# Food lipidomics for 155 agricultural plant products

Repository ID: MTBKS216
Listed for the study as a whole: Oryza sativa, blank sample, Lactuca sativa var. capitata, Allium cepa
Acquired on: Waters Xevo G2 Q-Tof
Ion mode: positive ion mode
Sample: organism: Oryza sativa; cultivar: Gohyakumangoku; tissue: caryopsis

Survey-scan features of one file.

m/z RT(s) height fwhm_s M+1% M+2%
169.086 458 1.6e3 44 - -
894.810 458 9.2e2 4 - -
371.318 458 9.5e2 3 - -
915.768 459 1.3e3 6 - -
183.105 459 8.0e2 6 - -
961.833 459 6.2e2 4 - -
251.183 459 1.8e3 8 - -
896.744 459 1.6e3 12 52 -
920.311 459 1.5e3 4 66 -
684.659 459 1.3e3 4 - -
193.143 459 7.8e2 6 - -
253.147 459 6.0e2 5 - -
821.659 460 7.7e2 6 - -
691.602 460 7.1e2 4 - -
858.742 460 5.9e2 12 - -
171.147 460 1.0e3 7 - -
933.766 461 1.6e3 6 - -
921.831 461 1.5e3 3 - -
920.734 461 9.4e2 11 - -
209.118 461 8.4e2 6 - -
905.788 462 1.1e3 10 - -
923.778 462 9.1e2 6 - -
740.674 462 7.8e2 8 - -
119.090 462 6.8e2 10 - -
384.346 462 6.3e2 8 - -
190.958 463 1.4e3 10 - -
959.832 463 1.2e3 6 - -
937.726 464 1.6e3 5 - -
944.821 464 1.4e3 19 - -
911.704 464 1.3e3 7 - -
213.109 464 7.4e2 8 - -
205.085 464 7.1e2 26 - -
167.107 464 6.0e2 33 - -
945.822 465 1.4e3 8 - -
227.133 465 1.1e3 8 - -
972.844 465 8.6e2 7 - -
239.131 465 6.2e2 10 - -
427.378 466 1.5e3 29 40 -
904.801 466 7.8e2 8 - -
171.103 466 5.9e2 10 - -
817.687 467 1.6e3 6 - -
102.090 467 8.7e2 8 - -
947.774 468 1.4e3 8 - -
864.652 468 1.3e3 7 - -
930.800 468 1.1e3 9 - -
837.660 468 6.4e2 8 - -
171.145 469 1.1e3 7 - -
882.781 469 9.6e2 7 - -
141.091 469 6.4e2 11 - -
190.959 471 1.2e3 24 - -
211.135 471 1.2e3 14 - -
399.343 471 1.0e3 17 - -
185.118 471 7.4e2 22 - -
708.624 472 1.5e3 7 31 -
129.103 472 1.3e3 41 - -
873.736 472 1.1e3 7 - -
833.738 473 1.8e3 6 - -
797.659 473 1.8e3 4 62 -
251.186 473 1.5e3 54 - -
873.692 473 1.4e3 6 81 -
183.102 473 8.6e2 30 - -
754.689 473 7.8e2 15 - -
195.101 473 7.4e2 5 - -
867.778 474 1.8e3 6 - -
188.957 474 1.4e3 6 - -
940.794 474 8.2e2 3 - -
943.813 474 7.0e2 9 - -
449.339 474 6.7e2 24 - -
934.821 476 1.3e3 8 - -
949.816 476 9.7e2 13 - -
371.317 476 9.3e2 7 - -
293.189 476 6.3e2 13 - -
898.794 478 1.2e3 14 - -
883.736 478 9.6e2 8 - -
1055.285 478 5.8e2 7 - -
959.852 480 1.6e3 9 - -
780.724 480 1.2e3 8 - -
444.407 480 8.3e2 28 - -
947.854 480 7.8e2 18 - -
918.703 480 6.5e2 8 - -
251.189 481 1.5e3 15 - -
940.780 481 1.3e3 11 - -
706.652 483 8.8e2 9 - -
399.338 483 7.1e2 12 - -
163.134 483 6.0e2 19 - -
860.774 485 1.3e3 12 - -
833.733 485 1.2e3 13 - -
780.698 485 9.3e2 15 65 -
891.808 485 6.5e2 9 - -
928.788 485 6.1e2 8 - -
948.779 487 1.3e3 11 76 -
930.805 487 1.1e3 7 - -
171.105 487 5.9e2 13 - -
917.800 488 1.3e3 11 - -
901.762 488 7.9e2 8 - -
171.152 488 7.3e2 21 - -
710.646 489 1.8e3 8 - -
941.786 489 1.5e3 15 - -
874.768 490 1.8e3 13 - -
986.843 490 1.8e3 8 74 -
947.827 490 6.7e2 13 - -
871.551 492 6.3e2 10 - -
984.821 495 1.4e3 10 56 -
980.826 495 1.2e3 10 - -
599.502 495 1.1e3 8 - -
951.796 496 1.3e3 17 - -
976.851 496 1.2e3 15 - -
896.073 496 8.5e2 11 - -
444.405 496 6.1e2 14 - -
427.390 496 6.0e2 10 - -
279.163 498 1.3e3 10 - -
195.123 498 7.6e2 16 - -
951.820 500 1.0e3 15 - -
155.105 500 8.1e2 18 - -
227.129 502 1.1e3 12 - -
211.131 502 1.1e3 8 - -
923.791 502 9.3e2 16 - -
129.102 502 9.2e2 16 - -
683.665 502 8.0e2 12 - -
682.649 504 1.6e3 12 - -
782.724 504 1.1e3 12 - -
920.845 504 1.1e3 18 - -
188.955 504 1.1e3 20 - -
919.818 508 1.5e3 14 - -
871.741 510 1.2e3 14 - -
929.832 510 1.0e3 10 - -
956.839 512 9.1e2 16 - -
901.320 514 1.4e3 6 - -
903.632 514 1.2e3 6 - -
1010.851 514 9.0e2 8 - -
972.831 516 1.2e3 10 - -
986.849 516 9.8e2 12 - -
928.814 520 1.6e3 20 - -
427.375 520 1.2e3 12 - -
190.958 520 1.0e3 60 - -
399.354 520 7.5e2 8 - -
952.843 520 7.4e2 12 - -
392.287 522 1.8e3 12 - -
837.761 522 1.4e3 8 - -
279.161 522 1.2e3 12 - -
199.171 522 6.3e2 10 - -
923.799 526 6.5e2 11 - -
931.824 531 1.1e3 11 - -
896.711 531 1.0e3 14 - -
900.260 533 9.4e2 12 - -
837.795 535 7.2e2 29 - -
993.682 535 6.4e2 10 - -
984.866 537 1.2e3 10 - -
988.853 539 1.0e3 14 - -
986.860 539 7.0e2 14 - -
678.614 541 1.8e3 12 - -
954.843 543 1.2e3 12 87 -
149.026 543 1.0e3 20 - -
690.623 543 7.1e2 16 - -
872.783 545 1.2e3 16 - -
149.023 545 8.7e2 23 - -
193.146 545 7.2e2 29 - -
227.128 547 9.0e2 12 - -
251.183 549 1.3e3 16 - -
103.111 549 1.2e3 18 - -
898.731 551 8.6e2 11 - -
879.607 553 1.5e3 13 - -
948.848 553 1.2e3 25 - -
986.865 558 1.2e3 18 - -
838.778 558 7.1e2 17 - -
901.784 560 1.7e3 16 - -
976.832 560 7.4e2 20 - -
838.789 560 7.1e2 29 - -
998.875 567 1.6e3 13 99 66
190.960 567 1.5e3 14 - -
171.150 567 9.6e2 22 - -
399.348 567 8.2e2 23 - -
1017.881 567 5.9e2 11 - -
1001.866 569 8.9e2 10 78 -
848.768 569 6.5e2 12 - -
228.197 571 1.8e3 20 - -
279.159 571 1.5e3 19 - -
409.383 573 1.8e3 17 - -
427.375 573 1.5e3 24 26 -
395.366 573 1.0e3 10 - -
721.653 573 1.0e3 7 57 -
444.400 573 5.9e2 37 - -
195.127 574 1.0e3 35 - -
169.085 575 1.0e3 15 - -
716.514 575 7.4e2 15 - -
873.742 575 6.3e2 7 - -
149.934 577 1.3e3 29 - -
875.768 577 9.6e2 13 - -
130.161 577 8.3e2 13 - -
893.804 578 1.3e3 25 - -
996.900 578 8.8e2 7 - -
399.341 578 8.0e2 15 38 -
850.782 578 6.0e2 12 - -
882.816 580 1.6e3 11 - -
898.757 580 9.3e2 13 - -
992.872 582 6.8e2 13 - -
906.656 582 6.6e2 10 - -
1034.930 584 1.8e3 13 44 -
904.993 584 1.7e3 12 - -
905.665 584 1.7e3 12 - -
1022.928 584 1.0e3 10 - -
1060.935 588 8.9e2 12 60 -
932.700 588 6.3e2 10 - -
371.306 588 5.9e2 21 - -
690.513 590 7.8e2 12 - -
893.858 593 1.7e3 7 - -
903.813 593 9.5e2 20 - -
900.809 593 7.8e2 11 74 -
986.886 593 7.6e2 9 - -
875.801 593 7.1e2 5 - -
139.049 593 6.7e2 11 - -
903.836 594 8.3e2 17 - -
193.144 594 7.0e2 10 - -
897.779 595 8.9e2 3 - -
444.410 595 8.6e2 8 - -
260.155 595 8.5e2 3 - -
228.194 596 1.6e3 5 - -
708.668 596 9.7e2 10 - -
734.677 597 1.4e3 3 30 -
977.806 597 1.2e3 4 - -
199.174 597 6.8e2 14 - -
399.348 598 8.8e2 7 40 -
371.315 598 7.9e2 26 - -
1072.939 598 7.8e2 8 - -
920.853 599 1.5e3 6 - -
449.340 599 8.9e2 9 32 -
1027.910 599 6.5e2 5 62 -
970.874 599 1.6e3 5 - -
427.381 599 1.5e3 5 30 -
227.131 599 6.9e2 6 - -
923.828 599 6.1e2 3 - -
205.089 599 5.9e2 5 - -
193.148 600 9.1e2 5 - -
399.344 600 1.3e3 6 - -
1026.899 600 9.5e2 2 - -
1073.955 600 8.9e2 6 - -
211.138 600 8.3e2 4 - -
963.803 601 8.9e2 6 - -
723.675 601 6.7e2 6 66 -
255.160 601 6.5e2 10 - -
875.788 601 6.5e2 14 - -
874.769 601 9.9e2 9 34 -
151.097 601 9.5e2 16 - -
985.892 601 9.2e2 12 - -
239.128 601 6.2e2 6 - -
129.104 602 1.6e3 20 - -
190.961 602 1.2e3 7 - -
384.349 602 9.0e2 3 - -
205.078 602 6.3e2 8 - -
923.778 603 1.1e3 4 - -
409.380 603 1.0e3 7 - -
900.792 604 1.2e3 15 55 -
898.778 604 9.5e2 12 - -
207.151 604 7.6e2 5 - -
427.377 604 1.8e3 26 19 -
171.147 604 1.1e3 16 - -
694.648 604 1.1e3 7 - -
876.784 604 9.9e2 3 87 -
477.372 604 6.2e2 23 - -
949.817 605 6.3e2 3 - -
950.861 606 1.2e3 6 - -
936.884 606 7.6e2 3 - -
102.092 607 1.0e3 3 - -
283.260 607 9.3e2 4 - -
139.053 607 5.9e2 7 - -
129.110 607 5.9e2 6 - -
185.119 607 6.7e2 18 - -
1022.934 608 1.2e3 5 - -
895.831 608 7.8e2 8 - -
1036.949 608 6.9e2 6 79 -
1024.943 608 6.8e2 4 - -
237.174 608 6.7e2 7 - -
722.678 609 1.5e3 6 - -
423.398 609 1.3e3 6 - -
1017.904 609 1.1e3 6 - -
183.104 609 7.7e2 22 - -
723.692 609 7.0e2 6 - -
977.882 610 1.5e3 10 - -
187.128 610 9.6e2 14 - -
1062.977 611 9.3e2 9 41 -
737.690 611 7.4e2 8 - -
1002.901 613 1.8e3 14 - -
1004.898 613 8.6e2 11 44 -
188.959 614 1.6e3 60 - -
933.688 614 1.1e3 8 - -
988.901 614 1.0e3 8 71 -
183.100 614 8.9e2 17 - -
933.402 614 5.9e2 7 - -
190.962 616 1.5e3 9 - -
932.654 616 8.0e2 10 - -
876.793 618 5.9e2 8 - -
901.798 618 1.3e3 3 60 -
981.823 619 6.8e2 5 - -
1074.950 620 1.6e3 8 - -
1075.969 620 1.1e3 7 - -
237.170 620 6.5e2 11 - -
972.894 621 1.5e3 9 - -
199.169 621 9.7e2 7 - -
1028.914 621 8.6e2 10 - -
444.406 621 7.9e2 5 - -
157.088 621 7.2e2 10 - -
193.144 622 1.1e3 26 - -
195.121 622 8.2e2 4 - -
155.110 623 8.5e2 16 - -
900.781 623 7.7e2 4 - -
959.769 623 7.5e2 7 - -
188.959 623 1.3e3 38 - -
211.133 623 1.2e3 5 - -
450.337 623 7.4e2 12 - -
171.102 624 8.4e2 5 - -
171.150 625 1.1e3 13 - -
922.887 625 8.0e2 7 - -
103.113 625 1.5e3 13 - -
195.126 627 9.0e2 9 - -
169.084 627 8.5e2 6 - -
399.346 627 1.3e3 20 - -
1054.933 627 9.7e2 10 - -
1010.910 627 6.6e2 7 - -
876.795 628 1.1e3 2 - -
114.092 628 7.0e2 10 - -
420.322 629 1.4e3 14 23 -
985.768 629 1.2e3 5 - -
1011.907 629 8.5e2 4 - -
874.787 629 7.1e2 14 - -
991.891 629 6.8e2 8 - -
1056.959 629 6.1e2 6 - -
338.341 629 6.0e2 5 - -
171.146 630 8.2e2 2 - -
1101.968 630 6.9e2 6 - -
199.171 630 6.3e2 9 - -
1012.924 630 1.8e3 8 57 -
1058.986 630 1.7e3 4 71 42
951.816 630 6.9e2 8 - -
279.158 631 1.8e3 11 - -
952.817 631 8.0e2 9 - -
288.184 631 6.3e2 3 - -
427.379 632 1.5e3 12 - -
1055.944 632 1.3e3 4 - -
951.834 632 1.0e3 5 71 -
227.128 632 9.5e2 17 - -
371.316 632 7.9e2 20 - -
909.874 633 7.2e2 2 - -
427.374 633 1.5e3 14 - -
900.810 634 7.8e2 8 - -
444.407 634 8.1e2 7 - -
848.757 634 6.6e2 5 - -
1013.922 635 1.0e3 4 - -
169.087 636 1.2e3 24 - -
1014.925 636 1.1e3 6 - -
207.153 636 6.3e2 5 - -
993.821 636 5.9e2 4 - -
251.187 637 1.4e3 6 - -
977.862 637 1.3e3 4 - -
949.884 637 1.3e3 4 - -
976.936 637 8.9e2 5 - -
1005.916 638 1.2e3 6 - -
211.133 638 7.8e2 18 - -
183.107 638 6.5e2 5 - -
1010.925 639 1.5e3 8 - -
956.806 639 1.1e3 7 - -
941.857 639 8.0e2 4 - -
1050.970 639 7.0e2 6 - -
898.779 640 8.6e2 16 - -
1051.965 640 7.9e2 6 - -
1010.902 640 1.5e3 6 - -
1004.903 640 7.4e2 6 - -
964.931 640 7.0e2 8 - -
949.872 642 1.2e3 6 - -
982.828 642 1.1e3 5 - -
1004.946 642 8.0e2 6 - -
900.801 642 7.8e2 15 - -
183.098 642 7.8e2 6 - -
171.132 642 6.1e2 6 - -
967.849 642 1.7e3 12 - -
171.148 642 1.1e3 16 - -
130.160 642 6.2e2 6 - -
392.284 644 1.6e3 9 - -
902.810 644 8.6e2 11 - -
874.779 644 6.4e2 15 - -
338.345 645 6.0e2 6 - -
251.186 646 1.7e3 5 - -
964.904 646 1.2e3 7 - -
1034.905 646 8.6e2 6 - -
1077.976 646 1.1e3 8 - -
1004.938 646 9.7e2 9 - -
1090.985 646 6.6e2 13 - -
1091.937 647 6.4e2 7 - -
1030.931 648 1.7e3 12 - -
420.318 648 1.3e3 14 - -
983.820 648 1.3e3 8 - -
961.758 648 8.2e2 6 - -
195.126 648 8.1e2 15 - -
129.104 649 1.2e3 12 - -
1013.940 651 5.9e2 8 - -
1056.954 652 1.4e3 8 89 42
399.347 652 1.2e3 10 - -
1102.989 652 1.0e3 7 81 51
1015.956 652 8.9e2 6 - -
986.702 652 8.2e2 9 - -
427.379 653 1.7e3 17 - -
